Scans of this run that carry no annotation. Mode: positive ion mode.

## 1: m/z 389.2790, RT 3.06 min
83.092:6 85.036:100 86.009:8 86.037:8 95.016:6 97.071:7 98.105:7 123.060:8 130.942:9 130.997:7 144.114:10 145.057:12 157.012:7 161.016:7 163.980:7 165.067:6 171.018:11 183.100:10 183.121:7 184.075:8 193.040:11 194.094:9 203.022:9 205.136:7 212.985:11 240.099:7 243.054:6 251.918:8 265.901:9 275.113:7 284.936:7 304.894:9 326.938:9 350.952:9 355.267:7 365.864:7

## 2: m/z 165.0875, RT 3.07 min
74.983:13 75.034:8 77.008:11 77.046:10 78.005:11 79.027:6 81.082:9 82.022:9 84.967:100 86.011:17 88.008:8 94.008:7 95.016:98 100.029:9 102.976:5 103.015:9 104.018:17 105.055:9 107.066:9 112.017:8 118.041:7 118.988:7 120.088:23 120.988:16 121.044:9 121.957:13 125.105:10 132.971:10 133.988:8 134.110:7 142.070:10 152.956:11 155.010:14 157.047:17 158.964:6 159.016:7

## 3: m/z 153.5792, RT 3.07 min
77.005:10 81.052:7 86.009:26 95.016:100 95.094:9 100.033:6 110.080:7 110.980:6 114.956:10 115.991:6 124.062:9 126.011:3 134.017:7 135.947:5 136.936:5 141.008:5 150.974:7 151.073:10

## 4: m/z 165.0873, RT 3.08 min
79.027:5 84.967:100 85.057:10 86.011:8 89.024:5 94.072:6 95.016:96 95.057:6 96.016:11 100.979:4 101.954:6 102.025:9 102.976:5 103.010:8 112.960:7 113.143:8 116.041:8 116.971:10 120.084:6 120.988:4 133.980:8 134.981:5 139.000:4 142.069:7 142.983:6 151.079:18 154.956:9 155.009:10 159.022:6

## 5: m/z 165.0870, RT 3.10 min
74.942:5 77.006:8 79.029:5 82.022:5 84.966:100 86.012:16 95.015:64 97.997:6 100.978:4 101.965:4 102.976:21 103.015:7 104.020:9 108.068:7 109.028:5 112.014:5 115.007:4 116.062:5 120.086:3 120.989:13 123.044:4 124.077:4 124.094:8 124.122:6 124.980:4 125.994:15 129.076:5 133.986:7 134.986:7 136.087:3 142.070:7 143.999:6 146.064:4 152.994:15 159.020:6 163.031:6

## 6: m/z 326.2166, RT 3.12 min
77.045:10 79.062:19 81.077:100 82.078:15 93.076:14 95.091:13 105.074:10 109.105:24 116.007:14 116.144:10 116.992:9 121.106:23 124.008:16 125.015:9 133.014:20 134.017:11 136.940:20 148.062:9 162.992:10 168.986:18 172.019:10 172.074:10 176.074:10 179.949:9 196.031:10 202.147:10 209.102:11 211.913:10 215.033:13 219.127:23 228.127:11 235.980:12 241.048:11 252.905:10 305.695:11 316.183:10

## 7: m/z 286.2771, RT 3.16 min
79.063:33 80.056:10 81.078:24 82.061:18 82.073:33 83.093:15 84.098:14 92.059:28 95.059:16 95.084:10 97.070:8 105.080:10 108.053:29 109.108:13 113.033:12 114.099:10 117.077:13 133.067:12 135.124:8 138.994:10 152.963:9 162.956:10 166.021:8 172.952:11 198.939:9 207.039:10 209.098:15 230.922:9 234.952:12 235.949:11 238.291:9 247.882:13 248.235:9 268.227:21 268.266:100 270.280:29

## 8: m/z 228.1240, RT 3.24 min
140.046:9 158.054:25 176.012:6 176.064:66 182.050:7 183.092:8 192.094:9 194.075:74 195.078:6 198.055:6 199.045:9 200.064:11 202.095:8 209.106:30 217.054:14 217.118:100 218.070:18 226.124:12

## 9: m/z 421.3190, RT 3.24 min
125.077:10 126.061:3 208.148:12 209.133:19 218.132:9 275.178:8 292.206:21 293.188:9 302.188:16 303.193:3 376.261:100 377.264:19 378.265:3 394.271:9 421.320:4

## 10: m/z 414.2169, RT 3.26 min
79.063:3 85.036:19 91.060:14 103.060:4 107.091:20 119.092:100 120.095:4 135.086:7 217.118:3 414.218:14

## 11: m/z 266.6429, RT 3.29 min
74.985:9 83.090:8 86.104:68 87.107:9 91.062:12 93.077:8 97.975:9 98.991:24 104.114:59 105.080:13 107.092:38 112.999:14 116.989:9 118.927:20 125.006:40 128.991:14 135.087:16 136.937:98 143.020:8 146.997:8 154.946:53 162.950:12 172.956:90 175.907:7 180.965:17 181.029:18 184.078:56 185.082:10 190.966:100 192.960:8 193.919:12 198.971:17 210.973:11 216.981:42 228.981:30 240.103:18

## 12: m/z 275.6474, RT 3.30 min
79.063:26 81.077:68 86.104:100 91.061:24 93.076:11 95.091:50 98.993:15 102.097:21 104.114:59 105.052:22 105.083:11 107.088:16 118.924:28 118.983:12 125.005:49 131.004:14 136.935:44 139.038:14 149.010:14 154.945:54 162.936:12 169.057:15 172.955:36 173.972:11 180.962:22 184.078:92 188.926:13 190.923:15 190.964:33 192.925:12 198.970:17 199.944:13 214.939:35 216.985:14 224.000:21 228.982:11

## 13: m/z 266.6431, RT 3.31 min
86.104:100 87.107:8 91.059:6 95.091:7 97.974:8 98.989:26 102.931:9 104.113:87 105.078:8 107.093:11 112.997:26 118.924:27 119.092:10 125.004:52 128.996:10 131.006:24 135.086:8 136.937:72 143.015:7 149.019:12 154.946:74 162.950:7 172.956:72 180.961:28 184.078:85 190.967:85 192.959:12 198.972:31 199.980:7 208.979:7 210.972:8 216.981:36 217.989:11 228.985:7 240.104:8 246.993:7

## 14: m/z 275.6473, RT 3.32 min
79.061:30 81.077:62 84.968:12 86.103:63 91.063:24 93.077:21 95.090:26 98.990:20 102.099:47 104.113:100 105.051:24 118.927:20 121.107:14 125.007:44 128.990:12 131.008:17 136.936:46 139.037:15 147.124:12 154.945:44 157.001:12 164.999:17 172.956:38 173.927:16 180.961:19 184.077:54 190.968:54 198.971:28 199.943:17 199.977:13 216.985:22 217.989:14 240.103:29 255.000:12 256.007:12 274.039:13

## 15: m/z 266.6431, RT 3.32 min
79.062:9 81.078:5 86.103:65 93.077:6 95.092:6 98.992:8 102.931:4 104.113:100 105.115:4 112.996:11 118.927:21 125.005:31 131.007:11 136.936:53 138.953:5 139.038:8 149.017:14 154.947:52 162.951:10 166.069:9 167.028:7 172.956:73 180.961:18 184.077:77 185.080:4 190.967:68 194.960:5 198.971:24 199.982:4 210.971:12 216.980:30 217.990:11 228.985:8 240.102:9 246.990:5 258.043:5

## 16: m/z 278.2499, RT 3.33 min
79.062:87 81.077:100 82.080:17 83.093:14 86.102:53 91.061:34 93.076:69 95.058:16 95.092:85 98.991:13 104.114:96 105.051:25 105.075:13 107.091:22 109.107:25 118.925:21 119.093:18 123.122:18 125.005:24 131.007:15 135.120:12 136.939:37 142.984:11 145.108:21 154.948:39 164.997:12 172.955:24 174.984:17 184.076:56 190.943:12 192.917:16 198.972:25 216.983:44 228.981:13 258.025:11 261.228:16

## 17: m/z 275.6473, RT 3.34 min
79.060:34 81.077:100 86.103:62 93.077:21 95.058:14 95.093:71 102.099:25 104.112:86 105.049:17 109.107:25 112.993:17 116.989:12 118.925:13 121.106:12 125.005:60 131.088:14 132.016:14 136.937:27 148.999:13 149.014:12 154.948:54 155.001:11 172.957:34 173.140:14 173.929:13 174.994:12 184.081:71 190.967:58 198.969:18 199.940:23 201.934:13 210.969:12 216.982:34 229.988:12 256.007:14 256.024:12

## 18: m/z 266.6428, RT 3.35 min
79.062:14 81.080:12 86.104:90 87.106:5 95.094:8 98.991:17 104.113:91 105.116:6 112.995:17 118.927:21 125.006:38 131.007:34 136.936:69 139.037:7 149.017:16 154.946:60 162.952:10 163.020:8 163.959:9 165.014:5 166.065:6 167.027:7 172.956:63 180.959:12 184.078:100 190.967:68 192.964:9 198.972:37 199.984:11 208.975:12 210.970:10 216.984:31 217.990:6 228.980:15 230.991:5 258.044:5

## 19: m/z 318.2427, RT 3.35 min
79.062:15 94.080:9 96.964:16 102.935:8 105.054:9 105.076:17 122.109:9 136.933:9 148.094:10 148.916:7 149.036:10 154.947:7 158.923:7 161.006:8 167.007:6 172.951:9 184.082:7 188.926:7 190.926:8 190.962:18 191.114:8 195.003:8 196.065:7 198.975:9 202.997:8 216.981:8 222.988:10 232.961:7 240.104:9 252.922:11 266.040:7 274.899:9 284.019:9 285.119:8 297.177:7 318.241:100

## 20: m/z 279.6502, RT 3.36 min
79.062:26 81.077:42 86.104:100 91.063:12 93.076:13 95.093:17 97.976:8 98.990:37 104.113:54 109.107:9 110.980:11 112.997:12 115.984:9 118.926:28 125.006:100 128.991:13 131.006:12 136.937:68 143.017:9 147.001:21 149.017:9 154.945:49 162.952:17 165.009:11 166.064:8 172.957:65 180.961:21 181.030:14 184.077:93 189.958:7 190.968:69 198.972:21 208.976:8 216.980:27 217.986:9 240.103:24

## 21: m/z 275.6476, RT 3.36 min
79.061:50 81.076:100 83.088:10 86.105:87 91.062:18 93.077:13 95.092:39 98.982:14 104.113:44 110.981:11 117.075:28 125.005:45 129.002:12 135.120:12 136.937:59 146.999:33 154.946:27 165.008:10 167.027:14 168.083:13 172.954:37 174.987:13 180.956:11 184.077:60 188.944:10 190.967:66 198.973:36 199.944:17 199.981:12 214.944:11 216.984:20 234.960:11 240.106:11 252.966:11 258.006:10 261.221:16

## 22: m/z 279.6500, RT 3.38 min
79.062:12 81.077:18 86.104:78 91.060:8 93.076:5 95.092:12 98.990:16 102.933:8 104.113:87 105.051:5 109.107:6 110.982:5 112.997:23 118.927:21 125.005:47 131.006:19 136.936:52 139.036:10 149.017:13 154.947:64 162.951:7 163.021:4 165.011:5 172.957:64 180.962:23 184.077:100 185.080:9 190.966:70 192.961:7 198.971:30 210.971:7 216.982:45 217.991:8 228.984:12 240.102:19 261.227:5

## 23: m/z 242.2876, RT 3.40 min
85.108:6 98.053:11 111.077:9 127.079:8 129.994:6 154.954:8 185.083:7 215.011:6 219.063:8 242.285:100

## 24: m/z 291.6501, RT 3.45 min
79.062:12 81.077:10 86.103:60 87.106:5 91.061:19 93.076:6 95.056:5 95.093:5 98.990:14 104.113:100 105.052:17 105.117:8 112.998:18 118.926:16 125.005:45 131.008:12 136.937:43 149.018:10 154.946:49 162.952:13 163.021:4 166.070:9 172.957:42 180.962:11 184.079:75 185.077:4 190.967:66 198.973:28 199.981:4 208.974:5 210.971:9 216.983:38 217.988:4 228.984:12 240.105:5 253.111:5

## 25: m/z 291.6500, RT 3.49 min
79.061:19 81.076:12 83.093:6 86.104:93 91.061:19 92.066:7 93.079:9 95.054:6 95.093:16 98.989:13 102.097:11 104.113:100 105.051:11 105.073:12 112.996:19 117.075:6 118.926:33 125.005:57 131.005:26 136.935:47 139.038:11 154.948:51 162.951:13 166.065:7 167.020:6 172.957:58 180.963:28 181.032:9 184.077:88 190.969:53 198.973:49 210.968:9 214.993:7 216.982:31 240.101:15 246.989:7

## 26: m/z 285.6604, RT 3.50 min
86.104:44 98.989:8 104.113:100 105.053:5 105.080:5 105.118:7 112.999:15 117.078:4 118.926:22 125.005:27 131.006:9 134.997:4 136.938:34 149.016:12 150.043:4 154.948:41 167.050:5 172.957:58 174.991:6 180.960:14 184.077:64 187.003:4 190.966:71 192.960:7 198.966:12 208.987:4 210.971:14 214.942:4 216.983:36 217.990:11 228.981:9 235.002:6 240.098:5 255.003:4 257.016:4 258.041:6

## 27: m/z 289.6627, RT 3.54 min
79.062:16 86.104:74 91.062:7 93.080:6 98.989:13 102.097:13 102.931:11 104.113:100 105.050:6 105.116:10 112.996:13 118.926:8 121.110:7 125.006:29 131.005:20 136.936:51 140.987:6 149.018:8 154.947:47 162.952:11 167.026:8 172.956:37 180.962:20 184.077:92 190.966:47 198.970:22 199.941:11 201.936:9 213.952:7 216.981:36 217.994:9 228.981:8 240.098:7 254.992:6 258.004:8 259.013:9

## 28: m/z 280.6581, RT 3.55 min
74.983:4 79.062:8 81.077:14 83.091:4 86.104:78 93.076:5 95.095:5 98.990:19 102.933:4 104.113:90 112.997:19 118.926:25 121.106:5 125.006:39 131.006:19 136.937:69 139.035:8 147.002:4 149.017:12 154.946:73 162.951:6 166.069:4 167.028:5 172.956:79 174.989:4 180.962:16 184.077:71 190.968:100 192.960:9 198.972:28 210.971:9 216.982:36 217.990:10 228.982:13 240.101:4 244.028:6

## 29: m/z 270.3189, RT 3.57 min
82.083:1 83.869:2 85.108:5 86.105:1 93.074:1 104.115:3 113.969:1 118.926:2 120.939:1 125.005:1 136.936:10 140.034:1 149.018:1 152.041:1 154.946:12 156.948:1 156.981:1 160.043:2 160.993:1 172.927:1 172.956:8 173.923:1 174.989:2 175.012:2 190.969:10 196.953:2 198.008:2 199.973:1 208.945:2 228.975:3 229.133:1 230.936:2 243.092:2 248.990:1 255.089:1 270.318:100

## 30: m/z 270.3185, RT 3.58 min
78.015:3 85.108:14 86.104:3 104.111:7 118.927:4 126.149:4 134.019:4 136.935:9 139.036:3 140.985:3 148.985:3 154.946:23 156.951:3 156.978:7 161.970:3 165.015:4 167.026:3 171.035:4 172.956:50 174.990:3 180.966:3 182.989:3 186.818:4 190.965:22 191.934:4 192.969:4 195.039:3 198.971:3 202.014:3 214.995:6 216.984:6 228.975:5 229.084:3 239.030:3 250.986:3 270.318:100

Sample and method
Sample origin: Mus musculus
MS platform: impact
Preparation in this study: Tissue homogenized in 50% methanol (aqueous) then 3:1 dichloromethane:methanol (organic); UHPLC C8 column, water/acetonitrile with 0.1% formic acid; Bruker Maxis Impact HD QTOF, positive mode, data-dependent MS/MS.
Study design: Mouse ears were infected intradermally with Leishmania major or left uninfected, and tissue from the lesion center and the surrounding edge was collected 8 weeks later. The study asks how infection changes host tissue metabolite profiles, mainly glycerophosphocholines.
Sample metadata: extract: aqueous (50% methanol); treatment: Leishmania major infection; material: ear tissue, lesion site or matched center; time: 8 weeks post-infection
Study: Leishmania major ear infection Apr 2017
Repository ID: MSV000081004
